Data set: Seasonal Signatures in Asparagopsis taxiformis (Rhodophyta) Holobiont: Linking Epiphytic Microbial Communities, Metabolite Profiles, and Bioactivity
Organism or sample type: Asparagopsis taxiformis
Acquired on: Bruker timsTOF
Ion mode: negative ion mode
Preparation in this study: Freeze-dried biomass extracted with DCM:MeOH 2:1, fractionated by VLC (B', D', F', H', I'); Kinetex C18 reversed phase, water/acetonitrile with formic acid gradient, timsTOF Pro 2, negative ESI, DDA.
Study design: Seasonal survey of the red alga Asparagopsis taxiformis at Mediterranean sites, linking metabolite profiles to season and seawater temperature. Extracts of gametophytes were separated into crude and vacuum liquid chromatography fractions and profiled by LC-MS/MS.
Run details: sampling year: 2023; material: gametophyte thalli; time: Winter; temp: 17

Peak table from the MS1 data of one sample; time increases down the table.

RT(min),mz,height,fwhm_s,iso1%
3.70,330.8735,1.4e3,11,-
3.79,140.9786,1.5e3,14,-
3.80,391.8440,1.5e3,29,-
3.82,255.9020,2.1e3,133,-
3.87,428.8284,1.7e3,71,-
3.87,464.8228,1.5e3,11,-
3.87,304.9187,1.4e3,16,-
3.89,305.8756,1.7e3,15,-
3.94,264.9263,2.3e3,229,-
3.96,410.8256,1.4e3,20,-
3.96,346.8770,1.1e3,6,-
3.97,198.9542,1.6e3,21,-
4.08,256.8912,1.4e3,8,-
4.09,306.8981,2.6e3,168,-
4.09,358.8589,1.7e3,56,-
4.09,370.8900,1.4e3,23,-
4.09,344.8532,1.4e3,6,-
4.09,255.2334,1.3e3,23,-
4.11,341.8702,2.2e3,111,-
4.20,346.8476,1.7e3,110,-
4.21,450.8184,1.4e3,24,-
4.27,344.8543,1.7e3,19,-
4.28,411.8397,1.5e3,28,-
4.30,414.8492,1.7e3,75,-
4.33,300.8967,1.4e3,12,-
4.37,246.9305,1.5e3,43,-
4.39,370.8904,1.7e3,16,-
4.42,308.8846,2.8e3,130,-
4.44,410.8257,1.6e3,55,-
4.49,352.8648,1.4e3,30,-
4.51,428.8278,1.2e3,11,-
4.52,361.8672,2.2e3,95,-
4.56,344.8790,2.3e3,100,-
4.56,424.7531,1.3e3,15,-
4.57,270.9429,1.5e3,41,-
4.59,166.9577,1.6e3,7,-
4.61,397.8610,1.4e3,61,-
4.69,426.7516,2.9e3,28,-
4.69,428.7498,1.5e3,5,-
4.71,262.9081,2.1e3,274,-
4.71,311.8929,2.1e3,98,-
4.75,367.2128,1.4e3,5,-
4.76,246.9307,1.4e3,56,-
4.78,310.9357,1.4e3,12,-
4.80,417.8576,1.4e3,42,-
4.88,365.1979,2.3e3,37,-
4.88,450.8193,1.4e3,36,-
4.90,352.8651,1.5e3,21,-
4.95,346.8481,1.4e3,9,-
4.95,310.9357,1.1e3,6,-
4.99,364.8749,2.3e3,100,-
5.00,173.0460,1.6e3,7,-
5.02,381.2289,1.3e3,8,-
5.07,329.2344,2.8e3,15,-
5.07,367.2136,1.9e3,22,-
5.09,198.9544,1.2e3,9,-
5.19,299.0454,2.0e3,27,-
5.19,253.0932,1.2e3,10,-
5.29,301.0528,2.3e3,29,-
5.33,241.0756,1.7e3,24,-
5.35,448.6458,1.7e3,5,-
5.37,144.9652,1.6e3,102,-
5.41,546.1462,1.7e3,7,-
5.43,351.2183,2.4e3,27,-
5.43,524.1661,1.6e3,5,-
5.43,586.1402,1.5e3,5,-
5.47,439.1438,1.3e3,9,-
5.49,208.0786,2.7e3,16,-
5.49,527.0873,2.5e3,5,-
5.49,377.1599,2.2e3,5,-
5.49,567.0796,1.9e3,5,-
5.52,365.2339,1.8e3,10,-
5.52,182.9891,1.7e3,65,-
5.60,458.6573,1.3e3,10,-
5.62,488.5988,1.9e3,6,-
5.62,498.5886,1.8e3,5,-
5.62,246.9303,1.6e3,6,-
5.64,223.1014,1.5e3,4,-
5.64,307.1924,1.1e3,6,-
5.69,500.8163,2.9e3,170,-
5.74,606.7812,1.4e3,11,-
5.78,367.8836,1.4e3,9,-
5.80,450.8203,1.3e3,16,-
5.81,335.2233,2.7e3,8,-
5.81,361.8684,1.8e3,33,-
5.83,265.1815,1.8e3,5,-
5.83,246.9314,1.4e3,9,-
5.83,410.8252,1.1e3,10,-
5.85,365.2340,1.5e3,13,-
5.85,540.8104,1.1e3,13,-
5.88,311.8930,2.2e3,60,-
5.90,246.9431,1.6e3,32,-
5.92,450.8418,1.5e3,28,-
5.92,372.8630,1.3e3,12,-
5.93,165.1285,2.6e3,7,-
5.93,344.8790,2.5e3,60,-
5.95,248.0810,2.0e3,7,-
5.95,397.8608,2.0e3,58,-
5.97,519.1506,1.7e3,7,-
5.98,497.1677,2.0e3,8,-
